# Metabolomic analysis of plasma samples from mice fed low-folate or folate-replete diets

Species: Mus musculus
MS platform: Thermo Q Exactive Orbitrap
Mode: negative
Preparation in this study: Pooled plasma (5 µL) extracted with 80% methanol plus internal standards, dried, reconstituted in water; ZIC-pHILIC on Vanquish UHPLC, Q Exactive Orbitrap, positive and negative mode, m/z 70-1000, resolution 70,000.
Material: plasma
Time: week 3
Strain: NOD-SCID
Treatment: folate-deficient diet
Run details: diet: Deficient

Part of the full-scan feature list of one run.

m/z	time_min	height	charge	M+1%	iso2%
294.994	12.45	2.6e6	1	5	3
293.998	12.45	6.3e5	-	-	-
85.030	12.45	5.7e5	-	-	-
123.902	12.46	6.4e5	-	-	-
372.972	12.48	3.2e6	1	13	6
371.975	12.48	7.5e5	-	-	-
191.020	12.50	5.9e7	1	7	1
111.009	12.50	4.9e6	1	6	1
254.982	12.50	1.8e6	1	8	3
87.009	12.50	4.8e5	-	-	-
89.025	12.52	5.7e5	-	-	-
175.025	12.58	5.4e5	-	-	-
91.022	12.62	1.0e6	-	-	-
131.083	12.66	6.4e5	1	5	-
89.025	12.70	5.7e5	1	5	-
96.960	12.78	5.1e5	-	-	-
96.970	12.80	3.6e5	-	-	-
166.055	12.84	1.4e6	-	-	-
166.055	12.94	1.4e6	-	-	-
89.025	12.94	4.9e5	-	-	-
94.981	13.00	3.7e6	-	-	-
123.902	13.02	5.1e5	-	-	-
172.958	13.04	2.7e6	-	-	-
154.948	13.04	1.3e6	-	-	-
232.925	13.04	6.8e5	-	-	-
166.055	13.10	1.3e6	-	-	-
89.025	13.38	4.7e5	-	-	-
94.981	13.44	3.3e6	-	-	-
94.981	13.48	3.3e6	-	-	-
145.099	13.63	1.7e6	-	-	-
166.055	13.79	1.2e6	-	-	-
89.025	13.87	4.4e5	-	-	-
166.055	13.89	1.3e6	-	-	-
94.981	14.07	3.4e6	-	-	-
94.981	14.13	3.4e6	-	-	-
89.025	14.13	4.7e5	-	-	-
173.105	14.15	4.7e6	1	6	-
131.083	14.15	1.4e6	1	6	-
183.113	14.17	1.1e6	-	-	-
195.087	14.17	6.3e5	1	7	-
166.055	14.31	1.2e6	-	-	-
89.025	14.54	4.5e5	-	-	-
166.055	14.56	1.3e6	-	-	-
166.055	14.66	1.3e6	-	-	-
166.055	14.78	1.3e6	-	-	-
94.981	14.90	3.4e6	-	-	-
166.055	14.96	1.3e6	-	-	-
116.929	15.12	3.7e5	-	-	-
112.937	15.29	4.0e5	-	-	-
166.055	15.37	1.4e6	-	-	-
94.981	15.59	3.4e6	-	-	-
166.055	15.61	1.4e6	-	-	-
238.892	15.77	7.9e5	-	-	-
194.906	15.85	4.6e5	-	-	-
166.055	15.89	1.3e6	-	-	-
166.055	15.98	1.4e6	-	-	-
232.925	16.18	8.6e5	-	-	-
89.025	16.30	4.1e5	-	-	-
94.981	16.32	3.4e6	-	-	-
166.055	16.32	1.4e6	-	-	-
94.981	16.50	3.4e6	-	-	-
166.055	16.58	1.4e6	-	-	-
166.055	16.66	1.3e6	-	-	-
91.022	16.87	8.3e5	-	-	-
94.981	16.89	3.4e6	-	-	-
172.958	16.89	3.2e6	-	-	-
154.948	16.89	1.6e6	-	-	-
166.055	16.93	1.4e6	-	-	-
166.055	17.03	1.3e6	-	-	-
94.981	17.05	3.3e6	-	-	-
166.055	17.45	1.3e6	-	-	-
94.981	17.51	3.2e6	-	-	-
166.055	17.55	1.2e6	-	-	-
162.961	17.72	1.6e6	-	-	-
140.978	17.72	6.4e5	-	-	-
91.022	17.76	8.0e5	-	-	-
123.902	17.78	4.1e5	-	-	-
144.976	17.91	8.1e5	-	-	-
188.940	17.95	2.7e7	-	-	-
718.765	17.95	1.8e6	1	9	-
96.988	17.95	1.7e6	-	-	-
246.943	17.95	8.5e5	-	-	-
579.812	17.95	7.5e5	-	-	-
844.728	17.95	4.7e5	-	-	-
162.960	17.97	5.8e7	1	1	1
228.932	17.97	5.5e7	1	2	1
334.897	17.97	2.8e7	1	4	2
122.968	17.97	2.8e7	-	-	-
400.869	17.97	2.6e7	1	5	2
440.861	17.97	1.1e7	1	6	3
140.978	17.97	1.0e7	-	-	-
100.986	17.97	7.6e6	1	1	-
312.915	17.97	6.4e6	1	4	3
506.833	17.97	6.2e6	1	7	3
612.800	17.97	5.2e6	1	8	3
166.958	17.97	4.6e6	1	3	2
184.968	17.97	3.7e6	1	2	-
546.825	17.97	3.2e6	-	-	-
824.730	17.97	3.2e6	1	10	5
930.695	17.97	1.3e6	1	13	6
559.816	17.97	9.4e5	-	-	-
204.971	17.97	8.8e5	-	-	-
272.922	17.97	8.8e5	-	-	-
738.761	17.97	8.1e5	-	-	-
270.943	17.97	7.3e5	-	-	-
771.749	17.97	6.8e5	-	-	-
368.385	17.97	6.2e5	2	43	-
652.792	17.97	5.5e5	-	-	-
401.371	17.97	4.9e5	-	-	-
376.907	17.97	4.5e5	-	-	-
310.936	17.97	4.5e5	-	-	-
416.900	17.97	4.1e5	-	-	-
171.961	17.97	3.9e5	-	-	-
294.904	17.99	2.5e7	1	3	2
268.925	17.99	1.1e7	1	3	-
347.887	17.99	7.0e6	1	5	-
367.883	17.99	5.8e6	1	5	-
80.012	17.99	1.0e6	-	-	-
202.953	17.99	1.0e6	-	-	-
145.984	17.99	8.3e5	-	-	-
791.744	17.99	6.0e5	-	-	-
665.781	18.01	7.9e5	-	-	-
348.388	18.01	7.3e5	2	50	-
314.901	18.01	6.4e5	-	-	-
82.975	18.01	5.2e5	-	-	-
453.851	18.01	5.1e5	-	-	-
190.944	18.01	4.1e5	-	-	-
206.950	18.03	1.0e7	-	-	-
685.779	18.03	7.0e5	-	-	-
189.943	18.03	6.5e5	-	-	-
632.796	18.07	6.9e5	-	-	-
146.987	18.28	8.5e5	-	-	-
212.959	18.28	7.5e5	1	3	-
384.895	18.28	4.2e5	1	6	-
116.960	18.28	3.9e5	-	-	-
416.843	18.32	3.9e5	-	-	-
244.906	18.34	7.5e5	-	-	-
310.878	18.34	4.7e5	1	4	-
204.914	18.38	1.2e6	1	3	8
178.934	18.38	3.7e5	-	-	-
72.970	18.40	9.9e5	-	-	-
94.981	18.44	3.3e6	-	-	-
138.942	18.44	9.9e5	-	-	-
156.952	18.44	4.1e5	-	-	-
260.880	18.47	6.3e5	1	3	17
326.852	18.47	4.0e5	1	4	17
220.888	18.49	1.5e6	1	3	15
95.986	18.49	8.4e5	-	-	-
139.976	18.49	3.6e5	-	-	-
116.960	18.51	4.2e6	1	1	8
94.981	18.51	3.2e6	-	-	-
72.970	18.51	1.3e6	-	-	-
236.862	18.51	9.1e5	1	2	22
154.916	18.51	4.3e5	-	-	-
160.950	18.53	1.3e6	1	2	7
276.854	18.53	4.4e5	-	-	-
94.981	18.97	3.1e6	-	-	-
94.981	19.05	3.1e6	-	-	-
94.981	19.24	3.2e6	-	-	-
94.981	19.44	3.1e6	-	-	-
166.055	19.58	1.2e6	-	-	-
94.981	19.74	3.1e6	1	0	-
166.055	19.74	1.2e6	-	-	-
94.981	19.80	3.0e6	1	0	-
